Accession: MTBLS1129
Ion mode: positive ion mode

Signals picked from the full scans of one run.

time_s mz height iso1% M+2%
143 404.728 5.5e3 - -
143 332.180 5.4e3 - -
143 570.287 5.1e3 - -
143 436.759 5.1e3 - -
143 236.995 4.1e3 - -
143 475.768 2.4e4 65 -
143 417.892 1.2e4 - -
143 501.293 6.0e3 45 -
143 364.617 4.9e3 - -
143 231.907 4.4e3 - -
143 648.326 4.3e3 - -
143 402.973 4.1e3 - -
144 456.234 8.3e3 52 -
144 304.493 7.3e3 47 -
144 626.329 6.5e3 74 -
144 417.243 6.1e3 - -
144 692.040 5.4e3 - -
144 393.645 5.3e3 - -
144 391.548 4.3e3 69 -
144 313.668 4.3e3 - -
144 218.974 4.2e3 - -
144 366.214 4.2e3 - -
144 493.773 1.5e4 - -
144 493.527 1.3e4 65 -
144 873.513 1.1e4 43 -
144 369.219 5.9e3 - -
144 658.026 5.6e3 - -
144 403.221 4.7e3 - -
144 236.073 4.4e3 - -
144 657.692 4.2e3 99 -
144 503.271 9.0e3 62 -
144 448.747 8.7e3 - -
144 257.975 4.6e3 - -
144 606.837 4.4e3 - -
145 377.708 1.0e4 - -
145 521.283 6.9e3 69 -
145 430.304 5.4e3 - -
145 177.949 5.0e3 - -
145 132.100 4.8e3 - -
145 315.130 4.4e3 - -
145 437.568 1.3e4 71 -
145 329.694 1.1e4 - -
145 655.847 9.7e3 64 -
145 317.218 7.3e3 - -
145 517.332 7.0e3 - -
145 390.185 6.7e3 - -
145 492.734 6.1e3 - -
145 215.656 5.4e3 - -
145 488.304 4.9e3 - -
145 652.342 4.6e3 - -
145 596.821 4.2e3 - -
145 362.192 1.8e4 - -
145 457.223 1.4e4 49 -
145 326.674 1.3e4 37 -
145 676.334 6.7e3 47 -
145 302.686 5.5e3 - -
145 676.083 4.1e3 89 -
146 311.511 1.3e4 - -
146 293.699 1.1e4 - -
146 416.285 8.4e3 - -
146 311.850 7.4e3 41 -
146 306.159 1.2e4 - -
146 341.681 1.0e4 40 -
146 321.130 7.8e3 - -
146 654.309 5.6e3 84 -
146 322.154 5.3e3 - -
146 300.198 5.2e3 - -
147 463.756 2.1e4 45 -
147 373.221 1.5e4 34 -
147 295.181 1.3e4 - -
147 364.844 9.7e3 61 -
147 533.945 7.6e3 112 -
147 350.189 5.9e3 42 -
147 251.665 5.6e3 - -
147 405.240 4.3e3 - -
147 573.284 4.2e3 - -
147 447.679 1.6e4 40 -
147 546.786 1.5e4 24 -
147 743.903 1.4e4 75 -
147 508.927 1.0e4 96 -
147 429.237 9.9e3 - -
147 412.172 9.6e3 - -
147 317.669 7.8e3 - -
147 424.900 6.8e3 - -
147 360.957 6.5e3 - -
147 361.211 5.9e3 - -
147 339.187 5.5e3 - -
147 399.179 5.0e3 59 -
147 624.300 1.5e4 54 -
147 397.886 1.3e4 - -
147 398.214 1.3e4 - -
147 422.756 1.0e4 - -
147 312.654 9.1e3 - -
147 312.904 7.8e3 - -
147 316.185 6.7e3 - -
147 451.265 6.3e3 - -
147 533.290 6.0e3 - -
147 394.239 5.6e3 - -
147 362.883 5.1e3 54 -
147 517.308 5.0e3 - -
148 452.249 1.4e4 31 -
148 244.657 1.2e4 - -
148 622.315 8.9e3 66 -
148 616.314 8.7e3 75 -
148 375.222 7.4e3 - -
148 401.880 4.5e3 - -
148 319.133 6.6e3 - -
148 328.702 4.3e3 - -
148 430.267 1.8e4 - -
149 415.261 7.0e3 51 -
149 439.917 4.9e3 - -
149 659.372 4.1e3 - -
149 333.880 9.9e3 - -
149 458.588 9.0e3 - -
149 348.166 8.7e3 56 -
149 500.314 6.6e3 47 -
149 82.014 5.0e3 - -
149 521.747 4.7e3 - -
149 330.201 4.4e3 - -
149 257.979 4.2e3 - -
149 683.297 2.0e4 35 -
149 384.773 7.2e3 47 -
149 301.118 6.0e3 - -
149 361.630 6.0e3 - -
149 705.281 4.8e3 - -
149 462.248 4.5e3 - -
149 674.367 4.4e3 - -
149 390.549 4.1e3 - -
149 467.261 2.6e4 - -
149 461.502 1.8e4 45 -
149 615.000 1.7e4 103 -
149 461.756 1.7e4 - -
149 407.153 1.1e4 - -
149 533.281 9.2e3 61 -
149 552.256 6.0e3 54 -
149 560.237 5.8e3 - -
149 395.714 5.4e3 74 -
150 541.264 1.8e4 51 -
150 268.660 1.5e4 - -
150 361.512 1.2e4 - -
150 467.934 1.1e4 - -
150 350.704 7.8e3 55 -
150 470.990 7.6e3 65 -
150 339.204 6.4e3 - -
150 359.229 5.6e3 - -
150 522.526 4.9e3 - -
150 474.249 6.6e3 - -
150 616.365 4.5e3 - -
150 703.426 4.3e3 - -
150 352.218 2.5e4 41 -
150 569.979 2.4e4 95 -
150 450.916 2.0e4 79 -
150 675.867 1.9e4 77 -
150 438.913 1.2e4 - -
150 439.255 8.5e3 - -
150 509.767 7.8e3 - -
150 437.227 7.2e3 - -
150 708.839 6.8e3 80 -
150 520.304 6.1e3 - -
150 686.859 6.0e3 91 -
150 416.898 5.8e3 - -
150 437.476 5.5e3 - -
150 698.362 5.1e3 - -
150 623.315 4.2e3 - -
151 338.437 1.2e4 - -
151 403.723 4.5e3 - -
151 381.212 4.5e3 - -
151 582.631 4.5e3 110 -
151 643.965 4.3e3 - -
151 316.054 2.4e4 - -
151 198.939 1.8e4 - -
151 429.253 1.1e4 - -
151 120.080 1.1e4 - -
151 231.908 9.9e3 - -
151 273.953 9.3e3 - -
151 216.949 4.1e3 - -
151 413.759 2.6e4 44 -
151 261.650 1.0e4 - -
151 585.373 7.4e3 - -
151 418.150 6.5e3 - -
151 380.223 6.5e3 42 -
152 545.260 2.0e4 42 -
152 545.011 1.6e4 90 -
152 587.781 1.2e4 36 -
152 255.944 1.1e4 - -
152 454.250 9.0e3 - -
152 539.293 6.2e3 - -
152 404.505 6.0e3 - -
152 562.274 5.8e3 - -
152 454.453 4.6e3 - -
152 394.229 4.1e3 - -
152 295.129 1.3e4 - -
152 510.582 6.4e3 95 -
152 567.300 4.5e3 91 -
152 692.807 4.1e3 - -
152 542.292 2.4e4 - -
152 542.044 2.3e4 74 -
152 195.087 1.9e4 - -
152 420.922 1.6e4 62 -
152 434.442 1.3e4 - -
